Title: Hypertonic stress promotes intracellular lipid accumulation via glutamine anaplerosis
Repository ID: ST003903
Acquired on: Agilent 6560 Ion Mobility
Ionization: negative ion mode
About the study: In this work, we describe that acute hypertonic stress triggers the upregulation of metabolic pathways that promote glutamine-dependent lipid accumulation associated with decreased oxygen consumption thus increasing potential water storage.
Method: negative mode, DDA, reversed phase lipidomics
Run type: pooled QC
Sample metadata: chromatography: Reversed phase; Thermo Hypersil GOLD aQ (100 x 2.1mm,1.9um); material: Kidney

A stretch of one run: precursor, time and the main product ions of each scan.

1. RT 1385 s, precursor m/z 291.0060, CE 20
Major, 10-100%: 161.0314 166.9821 222.9952 226.9890 231.0090 263.1611 267.0931
Minor, 0-10%: 132.0207 135.1430 143.8637 144.1349 145.9788 147.9946 156.8853 180.9871 183.0227 190.1220 207.8667 216.8080 218.9840 223.0534 240.9690 256.2149 256.8398 260.2708 261.0592 263.1981 288.8963

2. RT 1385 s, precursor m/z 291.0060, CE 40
Major, 10-100%: 143.8471 145.8906 179.1164 207.0755 218.2327
Minor, 0-10%: 123.0042 128.8245 137.9337 153.9551 158.0895 160.8687 168.1638 169.8451 172.1312 172.2003 176.1677 181.9988 192.9995 216.1481 222.0300 222.9583 227.1255 243.0408 248.0457 252.9174 272.2256 278.8971 288.7886

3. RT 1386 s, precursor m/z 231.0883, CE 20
Major, 10-100%: 124.0591 125.0603 167.9925 168.0190
Minor, 0-10%: 102.0881 106.8782 110.8795 116.9910 125.1146 128.0247 140.1763 150.0207 154.8323 161.9155 168.0376 173.0957 175.8388 177.0610 194.0830 197.1561 200.9428 202.9636 203.1915 205.2484 206.9544 212.8537 220.0451 224.9849

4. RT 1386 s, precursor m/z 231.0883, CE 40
Major, 10-100%: 102.9152 119.9731 152.9949 184.8739 197.0292 210.9966 221.2329 226.1729
Minor, 0-10%: 100.1234 101.1173 109.1183 110.0973 111.9030 143.0109 145.8303 171.0980 175.0865 176.1416 176.9770 179.7904 191.8372 225.1022

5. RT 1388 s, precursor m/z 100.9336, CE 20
Major, 10-100%: 101.2467

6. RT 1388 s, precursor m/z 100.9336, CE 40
Major, 10-100%: 100.2939

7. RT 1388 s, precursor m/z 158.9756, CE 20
Major, 10-100%: 103.8237 125.2975 129.4171 133.5792 135.1994 144.1391 146.7680 151.1855 157.1337

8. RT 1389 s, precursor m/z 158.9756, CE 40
Major, 10-100%: 109.0529 112.2785 114.7494 116.1537 127.5845 145.3647 147.3921
Minor, 0-10%: 104.3131 111.3303

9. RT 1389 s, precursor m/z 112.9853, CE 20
Major, 10-100%: 102.8834 105.0815

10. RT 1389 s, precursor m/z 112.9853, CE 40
Major, 10-100%: 101.2012 102.1337 108.6757 109.0784

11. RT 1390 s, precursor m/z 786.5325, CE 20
Major, 10-100%: 280.2363 281.2523 283.2603 286.0513 286.0670 327.1828 490.2596 535.0385 699.5007 700.5001 786.5222
Minor, 0-10%: 172.0771 173.9134 264.0054 308.9952 331.7424 385.9322 390.6524 417.2439 417.7708 438.9282 630.2780 630.3383 634.3425 686.4285 699.8845 732.4283 744.9920

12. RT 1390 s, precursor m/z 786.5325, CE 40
Major, 10-100%: 152.9943 184.8487 255.2359 266.9796 281.2514 283.2597 309.2730 371.3206 413.9918 417.2396 419.2516 435.2426 452.9974 743.3181 757.3064
Minor, 0-10%: 204.8203 281.9498 283.7137 283.7834 323.7177 409.9750 436.0722 594.8377 595.1685 602.7839 672.1484 734.0565 740.4854

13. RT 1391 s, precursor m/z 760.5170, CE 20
Major, 10-100%: 176.0772 253.2103 283.2649 343.2845 388.9882 407.2143 409.2402 419.2549 437.2783 542.9706 663.9636 673.4838 725.0262 741.0059 760.5162
Minor, 0-10%: 189.7914 221.0054 273.8514 326.4005 349.9702 615.0175 673.7358 674.4669 675.5069 700.5284 702.4713 714.6502 740.7603

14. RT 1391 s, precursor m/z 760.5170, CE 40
Major, 10-100%: 112.9872 152.9982 161.0968 253.2162 255.2379 281.2415 283.2661 290.1052 410.0231 453.0567 571.0038
Minor, 0-10%: 109.0058 272.2830 321.8377 330.3760 338.6869 356.0647 379.1459 426.8790 452.4785 473.2043 476.9173 502.5378 515.0067 522.1774 549.9380 553.5640 633.1172

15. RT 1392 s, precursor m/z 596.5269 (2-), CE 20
Major, 10-100%: 100.9334 104.5619 112.0100 116.2036 118.6892 130.9905 140.9141 143.0669 160.5720 190.9712 191.7410 211.1081 216.9104 239.7723 275.0731 279.4433 306.9967 334.1568 402.3734 436.2316 464.7116 469.0724 497.0087 497.5988 550.5079 569.4305 683.0810 771.9189

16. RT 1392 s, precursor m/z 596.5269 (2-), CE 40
Major, 10-100%: 101.1383 103.5723 115.0494 160.5161 161.3321 165.8409 237.2190 237.8757 251.2317 253.4532 314.0535 380.1780 390.1921 398.6018 411.1939 418.3524 447.9572 456.6533 478.9923 582.0691 586.5439 617.0713 898.0197 910.4396 944.6604 954.8391 1021.4307 1183.2491

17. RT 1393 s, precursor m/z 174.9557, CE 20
Major, 10-100%: 104.9283 118.1181 132.0766 163.1521 166.9352 166.9440 168.8000 169.1812 170.9252
Minor, 0-10%: 103.0246 115.0475 168.2134 170.8479

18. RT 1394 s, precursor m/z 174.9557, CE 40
Major, 10-100%: 109.9297 114.0282 116.1577 125.9873 142.1135 143.1016 144.0431 146.0950 146.8987 161.1731

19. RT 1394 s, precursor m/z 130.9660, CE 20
Major, 10-100%: 101.0229 114.9268 121.0647 129.1246

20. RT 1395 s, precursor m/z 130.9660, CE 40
Major, 10-100%: 100.5517 118.2126 119.5198 121.3207 125.1691 126.4437

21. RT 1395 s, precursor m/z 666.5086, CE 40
Major, 10-100%: 125.9053 154.1582 225.2222 233.1271 241.2141 244.7616 261.7506 288.2920 293.0032 304.0887 393.2680 395.0044 464.1871 567.8227
Minor, 0-10%: 121.0529 164.0593 179.8057 235.7517 276.7472 303.8161 312.2918 395.0338 433.0066 484.7697 552.2967 568.2367 643.4996 654.3843

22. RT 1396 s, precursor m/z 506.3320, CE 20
Major, 10-100%: 150.0629 197.0009 219.0663 231.0842 264.1805 292.9829 293.9948 299.0166 414.0262
Minor, 0-10%: 134.9852 197.9007 217.9563 224.8997 230.1279 238.2888 282.1756 313.7065 324.2997 325.3399 325.7351 367.8247 370.9452 397.6583 414.0683 464.1047 465.3181 468.2709 490.8821

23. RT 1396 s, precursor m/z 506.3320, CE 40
Major, 10-100%: 113.0554 145.0973 145.1223 170.8570 316.7929 360.3946
Minor, 0-10%: 118.8523 137.9297 142.0306 241.0016 241.7738 278.9030 294.2750 344.1861 347.3669 353.2210 369.4067 369.9612 371.6956 395.9269 399.2441 404.3139 416.7042 418.3595 425.3933 434.5271 463.9849 464.9440

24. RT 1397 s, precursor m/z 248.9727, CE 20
Major, 10-100%: 248.9730
Minor, 0-10%: 100.0225 108.8787 111.0187 114.0428 114.9170 149.8554 150.9634 168.1528 175.8787 177.0329 205.8914 240.1859 245.1915

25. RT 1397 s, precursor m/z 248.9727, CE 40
Major, 10-100%: 111.9394 138.8382 178.9350 201.9890 202.8249 203.7618 207.0605 232.0509
Minor, 0-10%: 154.1061 196.0203 204.1760

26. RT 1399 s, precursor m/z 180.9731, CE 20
Major, 10-100%: 108.8572 108.9441 112.0230 113.8610 113.9035 114.0948 114.8499 118.1181 120.9805 121.9423 128.0829 129.0890 130.9083 135.9242 137.9378 138.8868 141.8525 159.0461 166.9133

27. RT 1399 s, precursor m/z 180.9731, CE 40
Major, 10-100%: 102.0951 112.9945 121.9039 125.8702 126.0653 126.1590 127.0666 133.8681 138.9646 141.8784 154.8583 156.1155 161.9774 164.1395 174.9945 175.1694 177.0749

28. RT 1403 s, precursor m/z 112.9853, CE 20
Major, 10-100%: 101.1348 107.9087 108.8824

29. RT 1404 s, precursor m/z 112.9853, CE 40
Major, 10-100%: 101.3832 102.2181 102.2849 104.3060 104.4019 104.4137 106.5665 110.4772

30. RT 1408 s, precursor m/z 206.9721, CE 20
Major, 10-100%: 118.9912
Minor, 0-10%: 100.1025 100.9845 103.1178 109.9717 119.0443 123.8385 127.1607 136.0375 138.8540 140.1222 144.9291 152.1103 168.9763 171.0343 179.9689 182.0176 186.9760 190.1364 194.7762 197.0585 200.8443

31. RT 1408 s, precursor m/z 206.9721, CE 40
Major, 10-100%: 102.9664 103.0349 103.1116 116.1577 124.0204 131.9072 134.0175 147.8779 155.0833 158.1245 162.0482 181.7831 193.8457 194.1701 199.1627

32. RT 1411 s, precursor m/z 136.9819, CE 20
Major, 10-100%: 100.0469 106.1355 113.8499 114.8835 117.9972 124.9047 125.9092 126.9922 127.0784

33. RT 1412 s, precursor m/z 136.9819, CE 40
Major, 10-100%: 104.9426 107.9267 112.8985 115.1295 119.0647 125.9092 128.9913 133.1376

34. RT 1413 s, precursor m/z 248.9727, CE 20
Major, 10-100%: 154.0589 154.1878 159.2018 163.0421 199.9190 200.0764 220.7832 237.7669 243.2681 245.0842 248.9750
Minor, 0-10%: 100.9076 102.9082 110.9752 112.9945 117.1265 121.9960 165.0807 169.8814 173.0453 188.0472 198.8733 205.1438 216.1175 218.9429 219.0458 234.1104 247.2373

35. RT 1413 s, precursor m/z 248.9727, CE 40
Major, 10-100%: 103.0175 109.0275 121.9384 129.0258 133.9089 145.0505 145.8849 155.8159 156.8940 157.1816 160.8988 167.9301 176.2201 179.8800 195.8159 206.0312 206.9654 208.7850 210.0479 211.0366 220.0706 229.8844 233.0052 240.2567 247.2701
Minor, 0-10%: 154.8950 197.2391 216.7671

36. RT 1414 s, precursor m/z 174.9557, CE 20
Major, 10-100%: 102.9719 118.9130 130.9645 162.8459
Minor, 0-10%: 109.0566 113.1202 127.0588 148.1444 155.1829 156.9245 157.8274 161.0010

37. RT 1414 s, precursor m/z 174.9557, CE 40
Major, 10-100%: 100.9746 108.9586 114.9729 115.8843 115.9892 123.1623 128.8600 141.9417 147.1306 147.8187 150.0462 155.9238 158.0283

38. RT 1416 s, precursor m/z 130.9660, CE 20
Major, 10-100%: 106.9789 116.0544 126.0303
Minor, 0-10%: 105.0385 106.1176 113.9946 124.8698

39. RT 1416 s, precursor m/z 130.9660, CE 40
Major, 10-100%: 101.5793 102.3130 103.2506 103.4414 107.5875 108.4185 109.7487 111.6717 118.1899 121.2407 127.3803

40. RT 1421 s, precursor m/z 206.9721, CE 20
Major, 10-100%: 118.9928 119.1585 162.9791 183.9010
Minor, 0-10%: 110.0391 110.8905 119.0406 119.9959 126.8668 126.9726 137.8888 145.9521 147.0041 148.9962 149.8504 153.8260 158.8098 171.9631 180.8943 183.8279 186.0548 189.0070 192.8186 194.2380 198.1288 201.8210 204.8352 204.9795

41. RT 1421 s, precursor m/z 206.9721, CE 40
Major, 10-100%: 116.1165 118.9928 121.0991 132.1006 133.0012 140.9389 153.8389 186.0098
Minor, 0-10%: 110.1485 112.8660 116.0004 119.8971 127.8984 145.1539 147.0842 153.1454 160.0628 164.0103 167.8844 179.0350 180.1512 191.7843 192.1070 198.9567 202.9289 203.8214

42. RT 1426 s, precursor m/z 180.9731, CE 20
Major, 10-100%: 101.1208 105.0815 114.0651 123.0428 126.0927 128.1585 132.8609 136.0618 136.1389 146.8650 147.9710 150.1824 153.8906 155.0876 160.0664 169.1073 170.1488 171.0086 178.7955

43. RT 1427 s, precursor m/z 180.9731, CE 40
Major, 10-100%: 109.9005 117.1114 126.8520 131.1274 138.1052 142.0016 147.9075 147.9794 156.1850

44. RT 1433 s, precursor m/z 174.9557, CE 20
Major, 10-100%: 102.1054 105.8993 114.9469 124.1057 125.0097 126.0887 129.0732 144.1600 147.1305 155.8984 155.9201 160.0056 164.8306 166.8213

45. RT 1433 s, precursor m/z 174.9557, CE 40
Major, 10-100%: 105.0031 109.9662 111.9879 123.1623 124.9999 125.9326 131.1632 137.0328 145.9731 153.0508 153.8130 156.1720 156.8975 158.9080 162.0216

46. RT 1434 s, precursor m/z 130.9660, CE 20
Major, 10-100%: 108.8497 121.9615 128.8442
Minor, 0-10%: 110.9820

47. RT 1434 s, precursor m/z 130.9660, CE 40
Major, 10-100%: 103.9353 108.8787 115.0102 120.0568 123.8346 125.8480
Minor, 0-10%: 101.0493 105.9851 108.0966 111.1249 114.0701 115.9627 122.8770

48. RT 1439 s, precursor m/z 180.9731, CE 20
Major, 10-100%: 100.9931 104.0860 111.9106 115.9218 116.8557 133.1416 139.8883 149.1702 155.1960 157.1423 158.8598 165.0851 168.8141 169.1028 169.8904 170.8752

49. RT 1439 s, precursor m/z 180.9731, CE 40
Major, 10-100%: 103.1234 110.9820 118.0312 126.8786 148.1740 151.1812 166.2173 169.1888 178.9582

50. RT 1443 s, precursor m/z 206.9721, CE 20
Major, 10-100%: 123.9546 124.0126 132.9391 133.1215 137.0532 147.8145 151.0233 159.1448 162.9839 167.1958 169.8361 188.9445 192.9561 194.9194 198.8245 198.9420
Minor, 0-10%: 104.8536 118.8561 124.9319 131.9408 161.9066 166.1679 179.1234 179.9036 192.8398 194.1459 199.0295 200.9428

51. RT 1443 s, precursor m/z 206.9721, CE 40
Major, 10-100%: 101.0963 104.1083 107.9303 112.8540 113.9834 120.0683 125.9951 133.0192 140.0734 146.9128 161.0672 161.9111 167.8387 168.2179 169.8678 177.2230 178.7904 179.7917 182.8582 183.0792 199.1039
